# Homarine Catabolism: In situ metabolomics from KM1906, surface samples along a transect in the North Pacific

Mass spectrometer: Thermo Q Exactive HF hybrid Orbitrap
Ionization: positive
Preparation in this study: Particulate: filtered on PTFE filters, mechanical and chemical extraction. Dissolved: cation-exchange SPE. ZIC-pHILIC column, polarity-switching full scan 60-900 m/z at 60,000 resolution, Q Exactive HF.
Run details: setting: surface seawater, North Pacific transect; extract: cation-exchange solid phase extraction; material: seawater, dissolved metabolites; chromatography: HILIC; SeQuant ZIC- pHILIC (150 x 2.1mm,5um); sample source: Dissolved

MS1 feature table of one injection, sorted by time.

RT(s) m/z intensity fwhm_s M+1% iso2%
803 547.916 1.6e4 31 - -
804 440.906 2.1e4 65 - -
804 582.839 1.8e4 63 - -
804 354.051 1.5e4 14 - -
804 73.085 1.5e4 22 - -
804 139.075 1.5e4 31 - -
805 222.964 4.0e4 19 - -
805 244.947 1.9e4 22 - -
805 175.054 1.6e4 50 - -
805 502.881 1.6e4 46 - -
805 121.076 1.6e4 24 - -
807 136.062 2.0e4 91 - -
807 323.910 2.0e4 33 - -
807 202.933 1.9e4 61 - -
807 153.077 1.5e4 55 - -
808 200.982 4.8e4 24 - -
808 218.009 1.8e4 22 - -
809 212.212 1.9e4 42 - -
809 362.929 1.5e4 54 - -
809 256.165 1.4e4 21 - -
810 136.950 3.0e4 71 - -
810 475.894 2.7e4 39 - -
810 381.880 2.0e4 61 - -
810 234.133 1.8e4 25 - -
810 165.068 1.5e4 6 - -
810 353.936 1.5e4 89 - -
811 203.956 5.9e4 71 - -
811 274.910 2.5e4 63 - -
811 268.947 1.6e4 18 - -
811 404.859 1.6e4 43 - -
811 363.002 1.5e4 13 - -
811 124.041 1.5e4 17 - -
812 397.916 4.4e4 74 - -
812 392.960 2.7e4 73 - -
812 142.996 1.9e4 160 - -
812 300.977 1.8e4 13 - -
812 315.301 1.6e4 46 - -
812 358.201 1.6e4 17 - -
812 241.003 1.5e4 23 - -
812 340.348 1.5e4 25 - -
812 329.280 1.4e4 12 - -
813 476.891 2.0e4 79 - -
813 477.869 2.0e4 64 - -
813 227.268 1.8e4 41 - -
813 210.196 1.6e4 64 - -
814 401.887 6.5e4 71 - -
814 399.891 5.4e4 68 - -
814 402.884 4.0e4 68 - -
814 395.920 3.9e4 105 - -
814 77.039 2.5e4 7 - -
814 344.892 1.9e4 53 - -
814 216.160 1.5e4 34 - -
815 382.877 6.4e4 65 - -
815 321.914 2.3e4 57 - -
815 164.930 2.2e4 57 - -
815 460.854 2.0e4 29 - -
815 212.033 1.7e4 15 - -
815 578.868 1.7e4 17 - -
815 208.934 1.4e4 8 - -
816 556.843 2.3e4 70 - -
816 600.849 1.6e4 11 - -
817 96.958 6.6e4 76 - -
817 422.869 4.5e4 65 - -
817 322.867 2.1e4 33 - -
817 314.147 1.8e4 174 - -
817 435.951 1.5e4 46 - -
817 380.858 1.5e4 5 - -
817 506.853 1.4e4 8 - -
817 180.102 1.4e4 8 - -
818 304.900 3.3e4 57 - -
818 457.880 3.0e4 33 - -
818 120.972 2.3e4 75 - -
818 482.837 2.1e4 63 - -
818 383.877 2.0e4 53 - -
818 244.933 1.9e4 56 - -
818 522.873 1.7e4 35 - -
818 164.921 1.6e4 69 - -
818 333.056 1.5e4 39 - -
819 230.248 1.7e4 23 - -
819 170.154 1.6e4 38 - -
819 272.143 1.5e4 40 - -
819 227.264 1.4e4 8 - -
820 398.913 2.7e4 59 - -
820 356.280 1.7e4 63 - -
820 393.958 1.5e4 61 - -
821 60.058 5.2e4 54 - -
821 416.373 1.8e4 77 - -
821 169.086 1.7e4 4 - -
822 158.118 1.7e4 6 - -
822 396.395 1.5e4 13 - -
823 416.862 1.7e4 8 - -
825 66.035 1.5e4 21 - -
827 246.004 3.7e4 19 - -
827 442.913 1.8e4 21 - -
828 330.947 1.9e4 21 - -
828 81.070 1.5e4 9 - -
829 456.883 2.9e4 53 - -
829 267.986 2.7e4 18 - -
829 492.923 1.8e4 12 - -
830 224.022 3.4e4 20 - -
830 329.018 2.7e4 16 - -
830 472.936 2.4e4 12 - -
830 73.040 1.5e4 89 - -
831 387.939 3.3e4 18 - -
831 152.128 1.7e4 38 - -
831 137.057 1.6e4 5 - -
831 186.149 1.4e4 23 - -
831 108.045 1.4e4 13 - -
832 602.882 5.4e4 19 39 -
832 309.973 5.2e4 19 - -
832 420.930 3.5e4 13 - -
832 494.017 3.3e4 11 - -
832 323.001 1.7e4 17 - -
832 523.908 1.6e4 16 - -
832 237.054 1.6e4 9 - -
832 107.061 1.5e4 36 - -
832 554.923 1.5e4 10 - -
833 448.958 5.8e4 12 - -
833 321.967 4.6e4 20 - -
833 444.003 3.8e4 13 - -
833 461.030 3.6e4 13 - -
833 362.993 3.1e4 18 - -
833 364.935 3.0e4 18 - -
833 486.915 3.0e4 9 - -
833 458.053 1.9e4 13 - -
833 680.859 1.9e4 19 - -
833 414.930 1.8e4 19 - -
833 305.989 1.6e4 18 - -
833 393.958 1.6e4 23 - -
833 541.918 1.6e4 16 - -
833 215.164 1.5e4 28 - -
833 352.929 1.4e4 22 - -
834 524.904 6.2e4 19 30 -
834 542.915 6.2e4 16 22 -
834 286.957 5.5e4 20 - -
834 378.906 5.4e4 20 - -
834 262.939 4.0e4 18 - -
834 313.984 3.9e4 16 - -
834 642.874 3.1e4 13 - -
834 319.107 2.9e4 13 - -
834 456.075 2.2e4 13 - -
834 357.098 2.0e4 68 - -
834 317.943 1.9e4 20 - -
834 284.921 1.8e4 12 - -
834 694.916 1.6e4 10 - -
834 132.077 1.5e4 8 - -
835 270.041 6.2e4 15 - -
835 318.939 6.1e4 25 24 -
835 308.939 5.4e4 22 - -
835 546.977 2.3e4 9 - -
835 354.051 1.7e4 12 - -
835 202.144 1.6e4 29 - -
835 439.048 1.6e4 12 - -
835 358.201 1.5e4 12 - -
836 348.050 1.8e4 20 - -
836 178.123 1.7e4 150 - -
837 77.039 3.5e4 24 - -
839 188.128 1.5e4 26 - -
839 269.950 1.5e4 10 - -
839 135.067 1.4e4 38 - -
840 147.080 1.5e4 7 - -
840 329.280 1.5e4 29 - -
840 124.041 1.4e4 6 - -
841 170.154 1.7e4 21 - -
842 500.891 2.3e4 40 - -
842 451.928 1.7e4 34 - -
843 469.938 5.1e4 101 - -
843 360.180 1.6e4 22 - -
843 318.028 1.5e4 7 - -
843 73.065 1.5e4 14 - -
843 476.891 1.6e4 14 - -
844 275.928 2.0e4 14 - -
844 316.188 1.7e4 15 - -
844 578.868 1.6e4 23 - -
844 249.185 1.4e4 90 - -
845 142.948 3.3e4 20 - -
845 343.154 1.8e4 12 - -
845 268.893 1.6e4 21 - -
845 600.850 1.5e4 9 - -
846 582.839 1.6e4 10 - -
846 316.954 1.4e4 8 - -
846 596.878 1.4e4 12 - -
847 362.929 1.6e4 14 - -
847 435.951 1.5e4 18 - -
847 416.862 1.5e4 14 - -
847 274.894 1.4e4 15 - -
848 134.967 4.9e4 12 - -
848 390.964 3.0e4 63 - -
848 220.925 3.0e4 15 - -
848 479.863 2.1e4 17 - -
848 378.863 1.7e4 14 - -
848 356.280 1.5e4 7 - -
848 482.837 1.5e4 13 - -
848 261.143 1.4e4 57 - -
849 77.039 3.3e4 24 - -
849 369.135 1.6e4 54 - -
850 156.949 3.6e4 13 - -
850 272.143 1.9e4 31 - -
850 169.086 1.6e4 31 - -
850 396.395 1.5e4 25 - -
850 124.041 1.5e4 18 - -
851 204.913 5.9e4 9 - -
851 338.885 2.1e4 9 - -
851 244.933 1.8e4 18 - -
851 109.065 1.5e4 23 - -
852 300.928 4.5e4 9 - -
852 239.923 3.5e4 10 - -
852 342.900 2.2e4 11 - -
852 295.973 1.8e4 41 - -
853 184.949 5.2e4 12 - -
853 498.855 5.1e4 11 - -
853 420.878 3.9e4 10 35 -
853 520.838 2.2e4 8 - -
853 576.833 2.1e4 13 - -
853 151.097 1.6e4 21 - -
853 360.867 1.5e4 8 - -
854 166.916 2.1e4 10 - -
854 202.144 1.5e4 33 - -
855 240.956 5.1e4 12 - -
855 180.894 3.4e4 8 - -
855 618.804 2.3e4 8 - -
855 202.180 1.5e4 54 - -
856 260.001 7.3e4 30 - -
856 284.870 5.2e4 10 - -
856 354.051 2.5e4 8 - -
856 306.852 1.9e4 8 - -
856 241.004 1.8e4 55 - -
856 540.826 1.8e4 6 - -
856 150.128 1.8e4 9 - -
856 172.097 1.6e4 90 - -
856 158.118 1.5e4 31 - -
856 377.909 1.5e4 10 - -
856 354.026 1.4e4 8 - -
857 278.862 4.1e4 14 - -
857 158.913 3.3e4 27 - -
857 144.934 3.0e4 30 - -
857 319.879 2.0e4 10 - -
857 261.943 1.9e4 25 - -
857 335.910 1.8e4 21 - -
857 404.819 1.7e4 9 - -
857 122.060 1.5e4 115 - -
857 303.915 1.5e4 24 - -
858 502.787 2.3e4 10 - -
858 244.024 2.1e4 20 - -
858 240.906 5.7e4 23 - -
858 377.882 4.6e4 22 - -
858 417.847 2.8e4 13 - -
859 340.865 5.0e4 8 - -
859 292.942 4.0e4 22 - -
859 450.904 2.3e4 20 - -
859 612.825 2.2e4 18 - -
859 73.077 1.8e4 38 - -
859 259.929 1.6e4 21 - -
859 243.207 1.6e4 14 - -
859 170.118 1.5e4 10 - -
859 727.819 1.5e4 15 - -
859 202.997 1.4e4 26 - -
860 722.864 3.3e4 14 - -
860 412.892 2.8e4 19 - -
860 375.930 2.2e4 20 - -
860 455.860 2.0e4 21 - -
860 295.917 1.7e4 18 - -
861 371.865 1.9e4 18 - -
862 366.910 3.5e4 17 - -
862 250.018 2.2e4 13 - -
862 176.962 1.9e4 22 - -
862 358.201 1.7e4 9 - -
863 487.921 6.8e4 16 - -
863 333.969 3.4e4 19 - -
863 445.949 2.2e4 16 - -
863 675.937 1.7e4 10 - -
863 120.957 1.5e4 18 - -
864 478.010 5.4e4 12 - -
864 712.953 4.9e4 12 - -
864 607.870 3.5e4 16 - -
864 380.885 2.1e4 20 - -
864 356.280 1.7e4 72 - -
864 198.934 1.6e4 19 - -
864 711.891 1.5e4 10 - -
865 593.004 6.5e4 11 - -
865 179.010 4.7e4 18 - -
865 486.859 3.1e4 17 - -
865 596.898 2.0e4 12 - -
865 601.853 1.9e4 15 - -
865 369.967 1.7e4 11 - -
865 822.991 1.5e4 7 - -
865 716.847 1.4e4 13 - -
866 254.973 1.9e4 16 - -
866 604.911 1.7e4 13 - -
867 363.016 7.1e4 11 - -
867 230.995 6.3e4 12 - -
867 717.909 4.3e4 13 - -
867 707.997 3.8e4 10 - -
867 481.904 3.2e4 14 - -
867 135.024 2.5e4 13 - -
867 330.955 2.3e4 17 - -
867 161.059 2.3e4 13 - -
867 599.955 2.3e4 12 - -
867 211.005 1.8e4 14 - -
867 215.961 1.5e4 21 - -
867 484.961 1.5e4 10 - -
867 606.809 1.5e4 12 - -
867 560.942 1.4e4 10 - -
867 353.936 1.4e4 6 - -
868 602.915 5.6e4 15 - -
868 832.902 2.3e4 9 - -
868 827.946 2.3e4 11 - -
868 714.950 1.9e4 9 - -
868 719.905 1.7e4 13 - -
868 215.164 1.6e4 36 - -
868 440.993 1.5e4 10 - -
868 75.094 1.4e4 7 - -
869 223.977 6.0e4 287 - -
869 251.991 5.7e4 264 - -
869 60.058 4.3e4 20 - -
870 492.876 4.2e4 18 - -
870 281.008 2.3e4 18 - -
870 227.263 1.7e4 142 - -
870 407.936 1.6e4 8 - -
870 216.159 1.6e4 45 - -
870 256.165 1.4e4 19 - -
871 235.951 6.0e4 20 - -
871 565.898 1.5e4 14 - -
872 151.097 1.8e4 49 - -
872 112.095 1.5e4 27 - -
873 285.964 5.9e4 23 - -
873 166.015 5.4e4 27 - -
873 405.913 2.8e4 20 - -
873 497.832 2.0e4 19 - -
873 73.065 1.7e4 62 - -
873 338.924 3.9e4 10 - -
873 264.884 3.4e4 11 - -
873 297.897 3.4e4 12 - -
873 460.815 2.1e4 21 - -
873 148.039 1.4e4 8 - -
874 284.870 7.5e4 8 - -
874 218.975 6.1e4 27 - -
874 224.979 2.9e4 10 - -
874 319.880 2.8e4 5 - -
874 404.820 2.4e4 6 - -
874 402.867 1.8e4 24 - -
874 198.944 1.5e4 14 - -
875 456.883 2.8e4 33 - -
875 520.356 2.7e4 11 - -
875 251.985 2.1e4 206 - -
875 618.805 2.0e4 8 - -
875 205.947 1.8e4 7 - -
875 236.985 1.8e4 28 - -
876 420.878 5.1e4 9 - -
876 378.906 4.8e4 15 - -
876 276.976 2.4e4 10 - -
876 238.889 1.9e4 16 - -
876 493.900 1.9e4 9 - -
876 540.827 1.7e4 6 - -
876 166.916 1.6e4 18 - -
877 204.913 6.9e4 8 - -
877 240.956 6.6e4 9 - -
877 239.923 5.3e4 8 - -
877 498.855 5.2e4 9 30 -
877 373.950 3.3e4 15 - -
877 180.895 3.2e4 8 - -
877 342.900 3.0e4 10 - -
877 295.973 2.2e4 12 - -
877 357.099 1.7e4 8 - -
877 223.945 1.7e4 9 - -
877 442.860 1.6e4 11 - -
877 304.176 1.5e4 18 - -
878 300.928 3.7e4 24 - -
878 338.886 2.1e4 15 - -
878 124.041 2.0e4 8 - -
878 576.833 1.9e4 6 - -
878 270.885 1.7e4 14 - -
878 214.984 1.6e4 41 - -
878 419.881 1.4e4 8 - -
879 520.838 2.2e4 9 - -
879 143.011 1.5e4 5 - -
880 227.201 1.4e4 38 - -
882 81.045 5.0e4 249 - -
884 234.077 7.6e4 65 - -
884 234.918 4.2e4 44 - -
884 197.154 1.4e4 24 - -
885 140.959 4.3e4 39 - -
885 124.041 1.4e4 8 - -
886 89.108 5.2e4 189 - -
886 220.925 3.3e4 43 - -
887 102.067 1.9e4 62 - -
888 186.953 2.1e4 62 - -
888 208.935 1.9e4 49 - -
888 143.011 1.5e4 19 - -
889 313.996 3.4e4 70 - -
889 268.893 2.1e4 22 - -
889 106.972 1.7e4 43 - -
889 274.910 1.5e4 21 - -
889 382.877 6.3e4 182 - -
889 335.978 2.4e4 51 - -
889 124.041 1.8e4 8 - -
889 477.869 1.6e4 28 - -
889 169.086 1.5e4 24 - -
889 112.095 1.5e4 13 - -
889 164.971 1.4e4 24 - -
